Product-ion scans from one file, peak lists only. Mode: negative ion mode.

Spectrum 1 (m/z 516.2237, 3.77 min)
strong (>30%): 227.0927 516.2249
medium (5-30%): 78.9589 139.0402 171.0066 414.0598 447.1539 484.1378

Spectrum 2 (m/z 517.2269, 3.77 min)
strong (>30%): 471.1663 517.2289
medium (5-30%): 227.0924 228.0960 383.1866 427.1765 448.1574
weak (<5%): 139.0403

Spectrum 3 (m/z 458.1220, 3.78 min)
strong (>30%): 458.1220

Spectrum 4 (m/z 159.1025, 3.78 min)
strong (>30%): 59.0136

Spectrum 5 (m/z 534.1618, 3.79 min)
strong (>30%): 534.1619

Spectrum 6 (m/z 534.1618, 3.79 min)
strong (>30%): 61.9882
medium (5-30%): 534.1639

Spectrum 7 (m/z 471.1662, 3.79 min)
strong (>30%): 159.1027 471.1662

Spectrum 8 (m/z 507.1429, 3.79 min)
strong (>30%): 507.1429

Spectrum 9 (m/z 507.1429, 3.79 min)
strong (>30%): 507.1413

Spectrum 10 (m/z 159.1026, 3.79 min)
strong (>30%): 159.1026

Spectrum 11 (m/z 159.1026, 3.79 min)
strong (>30%): 59.0135
medium (5-30%): 159.1027

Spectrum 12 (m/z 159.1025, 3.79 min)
strong (>30%): 59.0135
medium (5-30%): 159.1027

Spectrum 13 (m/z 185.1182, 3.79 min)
strong (>30%): 185.1182

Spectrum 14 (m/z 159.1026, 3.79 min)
strong (>30%): 59.0135
medium (5-30%): 159.1027

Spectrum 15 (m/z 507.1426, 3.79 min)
strong (>30%): 507.1418

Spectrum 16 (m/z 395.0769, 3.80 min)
strong (>30%): 395.0770

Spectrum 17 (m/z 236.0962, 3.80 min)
strong (>30%): 79.9573 236.0962

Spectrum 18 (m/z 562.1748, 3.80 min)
strong (>30%): 562.1749

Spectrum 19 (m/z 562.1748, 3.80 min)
strong (>30%): 476.1022 562.1750
medium (5-30%): 79.9572 368.1140 493.1055

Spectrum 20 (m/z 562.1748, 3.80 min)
strong (>30%): 562.1716
medium (5-30%): 476.1023

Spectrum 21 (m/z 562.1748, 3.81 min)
strong (>30%): 79.9572 368.1136 476.1017 562.1719

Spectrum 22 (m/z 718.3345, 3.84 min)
strong (>30%): 718.3347

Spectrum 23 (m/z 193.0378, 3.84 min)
strong (>30%): 193.0378
weak (<5%): 189.0430

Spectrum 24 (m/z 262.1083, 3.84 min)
strong (>30%): 262.1083

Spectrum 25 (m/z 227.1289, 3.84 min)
strong (>30%): 209.1183

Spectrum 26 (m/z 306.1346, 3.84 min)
strong (>30%): 306.1345

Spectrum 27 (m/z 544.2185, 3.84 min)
strong (>30%): 544.2187

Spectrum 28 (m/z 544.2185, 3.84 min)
strong (>30%): 255.0873 475.1503 544.2202

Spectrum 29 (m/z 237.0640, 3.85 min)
strong (>30%): 237.0638

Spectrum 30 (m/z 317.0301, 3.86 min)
strong (>30%): 317.0301
weak (<5%): 315.0149

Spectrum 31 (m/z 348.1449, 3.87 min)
strong (>30%): 348.1449

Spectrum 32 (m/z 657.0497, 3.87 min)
strong (>30%): 657.0495

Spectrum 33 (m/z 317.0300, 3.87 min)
strong (>30%): 317.0305
medium (5-30%): 299.0195

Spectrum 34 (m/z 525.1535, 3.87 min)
strong (>30%): 525.1535

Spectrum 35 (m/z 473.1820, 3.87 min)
strong (>30%): 329.1761 473.1818

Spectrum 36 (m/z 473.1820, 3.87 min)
strong (>30%): 473.1812

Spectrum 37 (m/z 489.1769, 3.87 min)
strong (>30%): 117.0196 489.1764

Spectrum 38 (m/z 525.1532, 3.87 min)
strong (>30%): 117.0194 525.1531

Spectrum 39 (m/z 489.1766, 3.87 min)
strong (>30%): 489.1767

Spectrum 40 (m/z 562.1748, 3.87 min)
strong (>30%): 476.1021 562.1735
medium (5-30%): 79.9572 368.1142 493.1012

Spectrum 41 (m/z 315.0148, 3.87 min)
strong (>30%): 315.0146

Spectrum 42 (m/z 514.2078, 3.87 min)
strong (>30%): 225.0769 514.2092
medium (5-30%): 137.0245 445.1376

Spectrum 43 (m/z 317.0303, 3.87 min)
strong (>30%): 317.0305
medium (5-30%): 299.0199

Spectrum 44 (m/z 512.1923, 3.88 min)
strong (>30%): 512.1922

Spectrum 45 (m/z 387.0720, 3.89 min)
strong (>30%): 267.0664

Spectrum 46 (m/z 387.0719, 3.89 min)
strong (>30%): 387.0720

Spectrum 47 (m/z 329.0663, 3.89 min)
strong (>30%): 329.0665
medium (5-30%): 325.0714

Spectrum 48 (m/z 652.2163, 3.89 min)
strong (>30%): 652.2162

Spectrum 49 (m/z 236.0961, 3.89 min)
strong (>30%): 236.0964
medium (5-30%): 79.9572

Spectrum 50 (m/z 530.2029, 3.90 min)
strong (>30%): 530.2030

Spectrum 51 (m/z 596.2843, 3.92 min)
strong (>30%): 596.2844

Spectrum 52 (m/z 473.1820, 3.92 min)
strong (>30%): 329.1760 473.1817

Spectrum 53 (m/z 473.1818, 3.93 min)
strong (>30%): 473.1817

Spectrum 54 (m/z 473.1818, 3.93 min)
strong (>30%): 329.1758 473.1810

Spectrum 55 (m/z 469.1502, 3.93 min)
strong (>30%): 469.1501

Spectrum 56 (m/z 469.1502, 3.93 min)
strong (>30%): 425.1606

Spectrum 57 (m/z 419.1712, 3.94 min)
strong (>30%): 375.1812

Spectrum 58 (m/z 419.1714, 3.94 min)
strong (>30%): 375.1817 419.1694

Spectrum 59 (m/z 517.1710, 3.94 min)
strong (>30%): 517.1648

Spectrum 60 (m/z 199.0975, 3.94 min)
strong (>30%): 155.1078 199.0978

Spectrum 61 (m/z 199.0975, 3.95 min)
strong (>30%): 155.1078 199.0976

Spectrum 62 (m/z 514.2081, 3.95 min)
strong (>30%): 514.2080

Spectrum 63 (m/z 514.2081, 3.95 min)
strong (>30%): 137.0243 225.0767 445.1384 514.2094

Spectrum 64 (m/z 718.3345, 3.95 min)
strong (>30%): 718.3347

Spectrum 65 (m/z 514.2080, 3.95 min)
strong (>30%): 225.0768 514.2089
medium (5-30%): 137.0244 445.1371

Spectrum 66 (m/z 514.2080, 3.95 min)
strong (>30%): 225.0770 514.2094
medium (5-30%): 445.1378

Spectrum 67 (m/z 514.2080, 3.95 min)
strong (>30%): 317.0301 514.2079
medium (5-30%): 112.9855 174.9560 245.0454 318.0333 368.0807 472.1509 498.2132 512.1923
weak (<5%): 293.1030 387.0720

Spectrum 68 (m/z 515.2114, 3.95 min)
strong (>30%): 514.2079 515.2112

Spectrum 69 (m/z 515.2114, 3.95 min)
strong (>30%): 225.0766 226.0800 446.1412 515.2116

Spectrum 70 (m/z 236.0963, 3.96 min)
strong (>30%): 236.0964

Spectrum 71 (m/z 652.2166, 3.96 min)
strong (>30%): 78.9589 171.0066 652.2169
medium (5-30%): 583.1458
weak (<5%): 411.1319

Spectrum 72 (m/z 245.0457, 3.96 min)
strong (>30%): 137.0246 245.0459

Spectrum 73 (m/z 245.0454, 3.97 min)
strong (>30%): 245.0454

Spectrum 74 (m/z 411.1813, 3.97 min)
strong (>30%): 411.1813

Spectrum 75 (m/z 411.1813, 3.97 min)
strong (>30%): 113.0245 411.1815

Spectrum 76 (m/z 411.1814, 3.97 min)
strong (>30%): 411.1814
medium (5-30%): 113.0246

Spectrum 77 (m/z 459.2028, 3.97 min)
strong (>30%): 459.2027

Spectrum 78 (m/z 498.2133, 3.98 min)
strong (>30%): 498.2134
medium (5-30%): 439.1761 440.1796

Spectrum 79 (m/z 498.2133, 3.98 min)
strong (>30%): 97.0295 209.0817 429.1430 498.2143
medium (5-30%): 191.0712

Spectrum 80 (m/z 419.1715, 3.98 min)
strong (>30%): 419.1711

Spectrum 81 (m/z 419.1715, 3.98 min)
strong (>30%): 331.1917 375.1813 407.1712 419.1674

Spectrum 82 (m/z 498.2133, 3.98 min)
strong (>30%): 209.0820 498.2145
medium (5-30%): 97.0295 429.1430

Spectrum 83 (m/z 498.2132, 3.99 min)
strong (>30%): 209.0820 429.1437 498.2165
medium (5-30%): 97.0295 123.0089 220.0616 343.0697 412.1415

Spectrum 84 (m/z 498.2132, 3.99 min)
strong (>30%): 209.0821 498.2141
medium (5-30%): 429.1430

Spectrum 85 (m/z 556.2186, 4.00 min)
strong (>30%): 267.0875 556.2200

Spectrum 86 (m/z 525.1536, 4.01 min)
strong (>30%): 489.1771 525.1505

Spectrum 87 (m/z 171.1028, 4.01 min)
strong (>30%): 59.0135 171.1029

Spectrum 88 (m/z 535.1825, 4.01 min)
strong (>30%): 489.1768

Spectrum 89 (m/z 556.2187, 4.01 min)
strong (>30%): 556.2189

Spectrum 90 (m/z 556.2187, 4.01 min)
strong (>30%): 267.0875
medium (5-30%): 111.0453 556.2203

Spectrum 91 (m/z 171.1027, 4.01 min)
strong (>30%): 59.0135
